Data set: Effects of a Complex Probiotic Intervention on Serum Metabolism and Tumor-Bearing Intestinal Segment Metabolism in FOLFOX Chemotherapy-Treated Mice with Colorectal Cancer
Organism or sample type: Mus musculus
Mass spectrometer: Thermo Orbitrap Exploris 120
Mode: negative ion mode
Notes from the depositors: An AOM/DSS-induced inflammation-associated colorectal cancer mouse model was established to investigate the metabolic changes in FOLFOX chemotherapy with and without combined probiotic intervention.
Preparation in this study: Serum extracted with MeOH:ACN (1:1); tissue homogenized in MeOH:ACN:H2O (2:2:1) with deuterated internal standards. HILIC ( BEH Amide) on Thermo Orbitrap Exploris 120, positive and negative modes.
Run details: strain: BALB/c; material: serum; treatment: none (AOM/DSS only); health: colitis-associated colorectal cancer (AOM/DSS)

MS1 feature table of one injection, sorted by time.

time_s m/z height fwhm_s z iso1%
39 199.133 5.5e5 3 - -
39 688.488 4.8e5 3 - -
39 491.372 4.8e5 6 - -
39 551.465 4.1e5 10 - -
39 523.434 4.0e5 4 - -
39 199.169 3.9e5 5 - -
39 146.045 3.3e5 9 - -
39 297.206 2.4e5 4 - -
40 860.564 1.2e6 4 1 53
40 201.149 1.1e6 3 - -
40 283.190 1.1e6 5 - -
40 349.149 9.2e5 4 - -
40 157.086 7.7e5 7 - -
40 457.330 7.6e5 3 - -
40 107.050 7.5e5 5 - -
40 513.269 7.0e5 5 - -
40 175.024 6.7e5 9 - -
40 214.144 5.7e5 6 - -
40 83.013 4.9e5 9 - -
40 465.303 4.8e5 13 - -
40 147.045 4.6e5 4 - -
40 549.450 4.6e5 11 - -
40 431.263 4.1e5 3 - -
40 496.272 4.0e5 3 - -
40 269.175 3.8e5 5 - -
40 487.325 3.8e5 4 - -
40 493.387 3.8e5 7 - -
40 591.461 3.5e5 15 - -
40 103.040 3.4e5 13 - -
40 299.222 3.3e5 3 - -
40 377.232 2.9e5 5 - -
40 472.290 2.8e5 5 - -
40 881.515 2.7e5 18 - -
40 831.501 2.6e5 14 - -
40 75.008 1.6e6 7 - -
40 555.271 1.5e6 5 1 31
40 119.034 1.5e6 9 - -
40 299.076 1.4e6 5 - -
40 962.630 1.2e6 5 1 45
40 914.548 1.1e6 5 1 65
40 101.060 1.0e6 4 - -
40 511.253 1.0e6 4 - -
40 195.050 8.9e5 6 - -
40 481.278 8.4e5 7 - -
40 761.578 8.1e5 7 1 42
40 527.285 8.1e5 4 1 34
40 147.011 8.1e5 16 - -
40 994.619 8.0e5 5 1 57
40 281.050 7.6e5 7 - -
40 635.378 6.7e5 3 - -
40 268.154 6.5e5 4 - -
40 855.500 5.9e5 7 - -
40 942.579 5.8e5 7 1 59
40 403.159 5.8e5 5 - -
40 859.531 5.3e5 13 - -
40 125.060 4.9e5 3 - -
40 245.117 4.8e5 5 - -
40 404.191 4.8e5 5 - -
40 857.515 4.4e5 13 - -
40 325.183 4.4e5 31 - -
40 455.263 4.0e5 5 - -
40 970.614 4.0e5 4 - -
40 335.133 3.9e5 5 - -
40 363.072 3.6e5 5 - -
40 311.167 3.6e5 31 - -
40 105.019 3.6e5 10 - -
40 212.128 3.5e5 5 - -
40 496.245 3.0e5 12 - -
40 115.003 2.9e5 8 - -
40 76.970 2.8e5 7 - -
40 783.515 2.7e5 17 - -
41 369.299 1.1e6 3 - -
41 337.149 1.0e6 4 - -
41 223.045 9.2e5 5 - -
41 984.625 9.1e5 3 - -
41 159.029 7.8e5 6 - -
41 900.593 7.3e5 5 1 57
41 448.218 7.3e5 5 - -
41 155.001 7.1e5 31 - -
41 926.610 6.0e5 5 1 52
41 910.597 5.5e5 5 - -
41 172.990 5.3e5 7 - -
41 888.595 5.2e5 5 1 67
41 986.634 5.2e5 3 1 63
41 567.315 5.1e5 5 - -
41 958.595 4.5e5 5 - -
41 250.111 4.5e5 4 - -
41 205.034 4.2e5 5 - -
41 423.165 3.2e5 5 - -
41 98.024 2.6e5 16 - -
41 474.305 2.1e5 3 - -
42 531.271 1.0e6 7 1 31
42 263.043 1.0e6 3 - -
42 901.541 8.5e5 26 - -
42 290.062 7.4e5 4 - -
42 871.687 6.6e5 9 1 67
42 435.221 4.2e5 5 - -
42 265.040 3.9e5 3 - -
42 229.143 3.9e5 5 - -
42 331.077 3.6e5 3 - -
